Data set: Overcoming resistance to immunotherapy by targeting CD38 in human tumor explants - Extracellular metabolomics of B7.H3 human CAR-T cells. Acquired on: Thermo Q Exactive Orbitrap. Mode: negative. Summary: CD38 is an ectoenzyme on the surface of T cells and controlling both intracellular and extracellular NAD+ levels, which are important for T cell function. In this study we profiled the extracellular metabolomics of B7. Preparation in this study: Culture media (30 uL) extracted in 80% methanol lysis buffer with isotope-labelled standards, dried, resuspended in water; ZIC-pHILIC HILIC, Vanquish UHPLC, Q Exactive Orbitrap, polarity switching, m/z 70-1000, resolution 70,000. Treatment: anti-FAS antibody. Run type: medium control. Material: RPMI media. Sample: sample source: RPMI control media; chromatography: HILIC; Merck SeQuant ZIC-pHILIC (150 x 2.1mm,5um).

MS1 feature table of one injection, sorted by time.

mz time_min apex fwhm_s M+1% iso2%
234.913 10.82 6.6e5 25 - -
416.842 10.82 4.6e5 12 - -
96.960 10.82 3.1e5 14 - -
438.853 10.82 2.4e5 7 - -
145.050 10.82 2.4e5 42 - -
131.035 10.84 2.0e6 78 - -
129.038 10.84 9.6e5 24 - -
333.059 10.84 4.2e5 8 - -
612.804 10.84 2.4e5 10 - -
274.981 10.86 1.6e6 13 - -
131.046 10.86 6.1e5 36 - -
236.041 10.86 4.3e5 10 - -
142.014 10.86 3.0e5 23 - -
115.076 10.86 2.9e5 288 - -
358.887 10.86 2.4e5 24 - -
205.035 10.86 2.4e5 16 - -
534.804 10.88 6.6e5 20 - -
189.004 10.88 3.0e5 13 - -
105.015 10.88 2.9e5 14 - -
233.047 10.88 2.4e5 9 - -
117.036 10.88 2.2e5 14 - -
130.051 10.90 2.0e6 96 - -
124.040 10.90 1.7e6 344 10 -
318.015 10.90 1.6e6 7 - -
281.970 10.90 1.2e6 8 - -
348.026 10.90 6.4e5 9 - -
221.060 10.90 6.4e5 9 - -
332.031 10.90 5.9e5 8 - -
434.864 10.90 4.4e5 9 - -
181.071 10.90 3.9e5 43 - -
425.074 10.90 3.5e5 13 - -
225.061 10.90 3.3e5 14 - -
291.016 10.90 3.3e5 10 - -
630.819 10.90 3.2e5 12 - -
491.048 10.90 3.0e5 9 - -
274.025 10.90 2.7e5 5 - -
135.945 10.90 2.5e5 19 - -
146.028 10.90 2.2e5 13 - -
518.843 10.90 2.2e5 13 - -
394.031 10.91 2.2e6 9 - -
333.027 10.91 2.0e6 8 16 -
351.037 10.91 1.7e6 9 19 -
279.072 10.91 1.5e6 13 11 -
275.021 10.91 1.1e6 7 - -
365.017 10.91 1.1e6 12 - -
215.033 10.91 8.4e5 13 - -
441.069 10.91 8.3e5 12 - -
159.030 10.91 8.0e5 48 - -
380.943 10.91 7.7e5 8 - -
305.032 10.91 6.8e5 8 - -
429.024 10.91 6.5e5 9 - -
350.041 10.91 6.0e5 7 - -
238.977 10.91 6.0e5 8 - -
247.026 10.91 5.9e5 7 - -
91.022 10.91 5.2e5 497 - -
396.904 10.91 4.2e5 10 - -
163.113 10.91 3.8e5 348 - -
410.954 10.91 3.7e5 6 - -
355.015 10.91 3.3e5 13 - -
261.025 10.91 2.7e5 24 - -
632.783 10.91 2.6e5 19 - -
260.909 10.91 2.4e5 24 - -
440.073 10.91 2.2e5 9 - -
393.048 10.91 2.2e5 20 - -
427.054 10.93 1.2e6 9 - -
200.986 10.93 8.5e5 10 - -
299.015 10.93 8.4e5 10 - -
285.018 10.93 6.1e5 12 - -
321.027 10.93 4.4e5 22 - -
509.058 10.93 4.2e5 9 - -
321.063 10.93 4.1e5 8 - -
293.068 10.93 3.7e5 9 - -
203.000 10.93 3.7e5 9 - -
428.028 10.93 2.3e5 7 - -
152.035 10.93 2.2e5 45 - -
167.046 10.93 2.2e5 40 - -
316.954 10.93 2.0e5 5 - -
364.057 10.95 2.2e6 8 - -
170.993 10.95 1.2e6 10 - -
302.051 10.95 9.3e5 36 20 -
141.019 10.95 9.0e5 24 - -
205.052 10.95 6.0e5 13 - -
193.035 10.95 5.5e5 23 - -
179.062 10.95 5.3e5 12 - -
283.030 10.95 4.3e5 10 - -
201.038 10.95 4.0e5 8 - -
177.040 10.95 3.3e5 15 - -
532.841 10.95 3.1e5 24 - -
217.030 10.95 2.8e5 12 - -
187.024 10.95 2.8e5 16 - -
221.012 10.95 2.8e5 10 - -
378.886 10.95 2.7e5 9 - -
426.057 10.95 2.3e5 12 - -
135.056 10.95 2.2e5 50 - -
523.074 10.95 2.2e5 10 - -
356.861 10.95 2.2e5 12 - -
140.983 10.97 1.8e6 10 - -
379.068 10.97 8.7e5 10 - -
369.031 10.97 6.3e5 14 - -
323.062 10.97 5.1e5 17 - -
360.944 10.97 5.0e5 10 - -
461.057 10.97 4.4e5 12 27 -
298.926 10.97 3.3e5 10 - -
511.111 10.97 3.0e5 10 - -
259.045 10.97 2.7e5 13 - -
124.988 10.97 2.7e5 14 - -
196.895 10.97 2.7e5 9 - -
261.061 10.97 2.6e5 15 - -
351.074 10.97 2.3e5 15 - -
454.838 10.97 2.2e5 10 - -
261.007 10.99 1.6e6 9 9 -
316.937 10.99 9.1e5 10 - -
397.079 10.99 8.0e5 12 - -
142.998 10.99 6.5e5 14 - -
336.887 10.99 3.0e5 12 - -
230.996 10.99 2.9e5 13 - -
284.041 11.01 4.2e5 12 - -
749.051 11.01 3.1e5 9 - -
243.014 11.01 2.6e5 10 - -
229.035 11.01 2.3e5 16 - -
396.083 11.01 2.3e5 10 - -
374.960 11.01 2.1e5 6 - -
629.090 11.03 1.0e6 12 15 -
469.204 11.03 7.0e5 14 24 -
651.072 11.03 4.9e5 8 - -
367.069 11.03 4.0e5 14 - -
307.030 11.03 3.8e5 12 - -
186.004 11.03 3.0e5 9 - -
727.067 11.03 3.0e5 8 - -
467.084 11.03 2.1e5 12 - -
531.110 11.05 2.0e6 10 15 -
185.009 11.05 9.3e5 10 - -
319.030 11.05 7.5e5 10 - -
219.175 11.05 5.7e5 520 - -
198.004 11.05 3.3e5 10 - -
249.061 11.05 2.6e5 14 - -
395.063 11.07 1.0e6 14 13 -
149.009 11.07 6.8e5 9 - -
455.116 11.07 5.2e5 12 - -
247.045 11.07 4.3e5 10 - -
553.092 11.07 3.7e5 8 - -
257.030 11.07 3.7e5 14 - -
337.058 11.07 3.6e5 8 - -
201.004 11.07 3.4e5 13 - -
394.067 11.07 2.8e5 15 - -
449.074 11.07 2.6e5 12 - -
332.062 11.07 2.4e5 8 - -
275.136 11.07 2.3e5 13 - -
867.280 11.07 2.1e5 8 - -
313.004 11.07 2.1e5 14 - -
131.082 11.09 2.0e6 14 - -
477.069 11.09 1.5e6 9 20 -
146.993 11.09 8.8e5 6 - -
267.107 11.09 7.5e5 12 - -
353.053 11.09 7.2e5 12 - -
671.323 11.09 5.8e5 8 28 -
439.130 11.09 4.8e5 13 - -
476.073 11.09 3.7e5 12 - -
156.078 11.09 2.7e5 14 - -
769.302 11.09 2.4e5 7 - -
361.153 11.09 2.3e5 12 - -
311.062 11.09 2.2e5 15 - -
406.031 11.11 1.3e6 20 - -
217.035 11.11 1.1e6 10 8 -
424.041 11.11 8.0e5 6 - -
371.134 11.11 3.9e5 13 - -
287.136 11.11 2.2e5 15 - -
183.030 11.13 2.6e5 22 - -
103.999 11.15 2.5e5 25 - -
215.115 11.15 2.1e5 13 - -
469.064 11.16 1.6e6 13 22 -
378.036 11.16 7.0e5 20 - -
380.036 11.16 4.0e5 17 - -
468.067 11.16 3.8e5 15 - -
304.991 11.16 2.6e5 13 - -
543.178 11.18 1.7e6 9 27 -
135.035 11.18 1.6e6 22 - -
307.047 11.18 1.6e6 16 - -
135.034 11.18 1.1e6 16 - -
641.157 11.18 9.0e5 9 23 -
135.022 11.18 6.1e5 10 - -
217.119 11.18 4.2e5 13 - -
134.987 11.18 3.6e5 12 - -
405.128 11.18 3.1e5 14 - -
207.024 11.18 3.1e5 6 - -
278.056 11.18 3.0e5 15 - -
663.139 11.18 2.6e5 13 - -
328.937 11.20 1.0e6 22 - -
145.098 11.20 9.9e5 13 - -
326.973 11.20 8.2e5 17 - -
306.051 11.20 4.3e5 14 - -
105.757 11.20 4.0e5 13 - -
415.036 11.22 2.5e6 15 - -
143.035 11.22 1.9e6 81 - -
157.012 11.22 8.9e5 20 - -
161.026 11.22 3.4e5 20 - -
72.993 11.22 3.2e5 18 - -
173.129 11.22 2.4e5 16 - -
581.262 11.22 2.4e5 61 - -
351.037 11.24 2.4e6 18 13 -
228.996 11.24 1.5e6 24 10 -
422.992 11.24 1.5e6 13 - -
437.018 11.24 1.2e6 13 16 -
279.052 11.24 1.2e6 14 - -
456.992 11.24 1.1e6 13 14 29
422.999 11.24 9.6e5 13 - -
350.041 11.24 7.0e5 14 - -
152.986 11.24 3.6e5 13 - -
228.984 11.24 2.5e5 13 - -
135.025 11.26 1.2e6 21 - -
135.012 11.26 3.0e5 10 - -
135.039 11.26 3.0e5 17 - -
123.902 11.26 2.7e5 36 - -
389.957 11.26 2.2e5 10 - -
201.135 11.28 6.0e5 17 - -
309.992 11.28 6.0e5 24 - -
217.976 11.28 2.5e5 12 - -
239.003 11.30 1.0e6 35 - -
392.028 11.30 7.2e5 8 - -
231.110 11.30 7.1e5 13 - -
580.259 11.30 6.0e5 76 - -
416.040 11.30 3.4e5 14 - -
310.988 11.32 1.8e6 27 9 -
75.009 11.32 1.6e6 27 - -
176.020 11.32 6.1e5 9 - -
390.954 11.32 6.1e5 24 - -
346.947 11.32 5.9e5 27 - -
424.040 11.32 4.3e5 8 - -
397.079 11.32 3.5e5 23 - -
348.955 11.32 3.2e5 28 - -
391.031 11.32 2.3e5 10 - -
478.072 11.32 2.2e5 9 - -
417.064 11.32 2.2e5 13 - -
425.038 11.34 1.6e6 10 - -
338.073 11.34 1.1e6 16 - -
273.025 11.34 7.2e5 13 - -
220.976 11.34 5.5e5 9 - -
321.046 11.34 3.9e5 16 - -
313.020 11.34 3.9e5 12 - -
221.030 11.34 2.9e5 27 - -
178.051 11.36 1.3e6 13 - -
380.064 11.36 8.4e5 17 - -
350.053 11.36 3.9e5 17 35 -
171.030 11.36 2.4e5 19 - -
254.988 11.36 2.1e5 30 - -
451.090 11.36 2.0e5 10 - -
125.024 11.38 1.7e6 5 - -
363.037 11.38 7.1e5 16 14 -
136.040 11.38 3.8e5 31 - -
379.068 11.40 3.2e5 21 - -
238.007 11.40 3.2e5 33 - -
255.014 11.42 3.5e5 14 - -
388.965 11.43 1.2e6 22 13 -
247.046 11.45 3.9e5 10 - -
145.014 11.47 7.0e5 28 - -
466.943 11.47 2.9e5 22 - -
179.019 11.47 2.7e5 16 - -
242.961 11.47 2.7e5 51 - -
374.073 11.47 2.5e5 17 - -
267.035 11.47 2.4e5 15 - -
332.062 11.47 2.1e5 12 - -
425.081 11.49 5.9e5 10 15 -
387.969 11.49 3.6e5 22 - -
432.092 11.49 2.9e5 10 - -
117.036 11.49 2.9e5 56 - -
407.083 11.49 2.6e5 23 - -
249.061 11.49 2.1e5 17 - -
125.024 11.51 1.8e6 11 - -
204.999 11.51 4.8e5 18 - -
316.981 11.51 3.6e5 25 - -
523.074 11.53 7.5e5 13 21 -
275.088 11.53 3.8e5 11 - -
305.051 11.53 3.4e5 38 - -
505.064 11.53 2.1e5 15 - -
334.046 11.55 2.4e6 13 - -
275.040 11.55 7.9e5 16 - -
341.072 11.55 6.9e5 12 10 -
263.040 11.55 2.8e5 36 - -
261.061 11.55 2.5e5 26 - -
558.063 11.55 2.4e5 11 - -
665.215 11.55 2.3e5 19 - -
185.045 11.55 2.2e5 16 - -
368.059 11.57 1.5e6 12 12 10
559.059 11.57 5.3e5 11 30 -
493.064 11.57 2.1e5 27 - -
454.088 11.59 1.7e6 11 - -
379.050 11.59 2.8e5 12 - -
219.562 11.61 2.4e6 13 21 -
365.081 11.61 2.1e6 12 20 -
257.030 11.61 6.9e5 13 14 -
335.006 11.61 4.8e5 9 - -
300.949 11.63 8.2e5 11 15 -
282.993 11.63 4.3e5 13 - -
222.972 11.63 4.1e5 12 - -
178.982 11.65 7.2e5 12 - -
441.069 11.65 5.7e5 11 17 -
302.147 11.65 4.2e5 11 - -
177.986 11.65 2.3e5 12 - -
201.004 11.67 2.3e6 12 8 -
246.991 11.67 2.8e5 14 - -
139.040 11.69 8.8e5 11 8 -
235.046 11.69 6.3e5 27 11 -
157.014 11.69 2.9e5 19 - -
252.983 11.69 2.6e5 11 - -
261.131 11.69 2.2e5 43 - -
201.040 11.71 3.9e5 33 - -
230.996 11.71 2.9e5 13 - -
291.035 11.71 2.5e5 20 - -
426.069 11.71 2.4e5 19 - -
451.073 11.71 2.3e5 14 - -
258.921 11.73 4.3e5 41 - -
146.046 11.75 8.9e5 11 7 -
265.056 11.75 4.6e5 11 - -
190.036 11.75 3.2e5 12 - -
309.046 11.75 2.4e5 18 - -
174.954 11.77 2.1e5 51 - -
276.931 11.77 2.1e5 41 - -
208.934 11.79 1.7e6 19 - -
210.931 11.79 7.3e5 18 - -
233.030 11.79 4.7e5 17 - -
286.912 11.79 4.6e5 18 - -
173.957 11.79 3.0e5 46 - -
336.898 11.79 2.3e5 31 22 -
154.947 11.81 9.0e5 39 - -
232.924 11.81 7.6e5 28 - -
187.025 11.81 5.9e5 18 9 -
237.124 11.83 1.3e6 172 15 -
312.007 11.86 9.7e5 11 - -
389.985 11.86 3.1e5 12 - -
236.023 11.86 2.7e5 10 - -
88.988 11.88 1.5e6 5 - -
390.981 11.90 1.0e6 12 - -
204.015 11.90 3.3e5 14 - -
113.024 11.92 2.2e6 11 - -
174.004 11.92 2.9e5 13 - -
617.154 11.96 1.3e6 12 19 10
262.953 11.96 6.0e5 12 - -
340.931 11.96 4.2e5 12 - -
308.072 11.96 3.6e5 12 23 -
270.939 12.02 2.5e6 13 - -
287.953 12.02 2.4e6 11 - -
200.965 12.02 1.9e6 8 4 -
220.939 12.02 1.8e6 8 - -
209.976 12.02 1.7e6 11 - -
366.927 12.02 1.7e6 11 16 9
110.970 12.02 1.1e6 8 - -
289.949 12.02 1.0e6 11 - -
290.946 12.02 9.4e5 8 - -
128.968 12.02 6.9e5 9 17 13
132.995 12.02 5.9e5 11 - -
348.916 12.02 5.6e5 12 17 10
365.931 12.02 4.6e5 11 - -
148.955 12.02 4.5e5 8 - -
138.987 12.02 4.5e5 13 - -
312.942 12.02 3.7e5 7 - -
211.971 12.02 3.3e5 9 - -
186.965 12.02 2.9e5 9 - -
202.941 12.02 2.5e5 7 - -
228.921 12.02 2.4e5 11 - -
192.961 12.02 2.4e5 11 - -
392.923 12.02 2.2e5 11 - -
269.942 12.04 7.4e5 13 - -
314.946 12.04 3.1e5 11 - -
88.991 12.04 2.8e5 8 - -
271.938 12.04 2.7e5 13 21 -
298.917 12.04 2.6e5 8 - -
88.992 12.04 2.2e5 6 - -
98.956 12.08 4.8e5 6 - -
208.938 12.08 4.2e5 5 - -
118.942 12.10 1.5e6 5 - -
218.944 12.10 3.0e5 7 - -
194.940 12.10 2.4e5 11 - -
272.918 12.12 2.7e5 8 - -
330.892 12.12 2.5e5 8 - -
254.911 12.12 2.3e5 9 - -
352.832 12.12 2.3e5 17 - -
252.914 12.14 2.0e6 8 - -
111.008 12.14 2.0e6 5 - -
336.858 12.14 1.5e6 17 - -
133.014 12.14 1.4e6 13 - -
96.956 12.14 5.5e5 11 - -
456.808 12.14 4.8e5 17 - -
391.019 12.16 2.4e6 11 11 5
350.041 12.16 1.1e6 9 - -
302.966 12.16 8.0e5 9 - -
333.027 12.16 5.8e5 11 11 -
134.916 12.16 3.9e5 15 - -
338.854 12.16 2.3e5 17 - -
204.999 12.18 1.8e6 9 6 -
176.917 12.18 1.1e6 11 - -
195.927 12.18 9.0e5 11 - -
232.883 12.18 6.5e5 14 - -
314.876 12.18 6.3e5 12 - -
294.054 12.18 4.9e5 13 - -
175.937 12.18 2.8e5 12 - -
79.957 12.18 2.5e5 11 - -
280.890 12.18 2.3e5 9 - -
97.959 12.20 9.7e5 9 - -
268.997 12.20 8.4e5 11 - -
236.883 12.20 5.5e5 11 - -
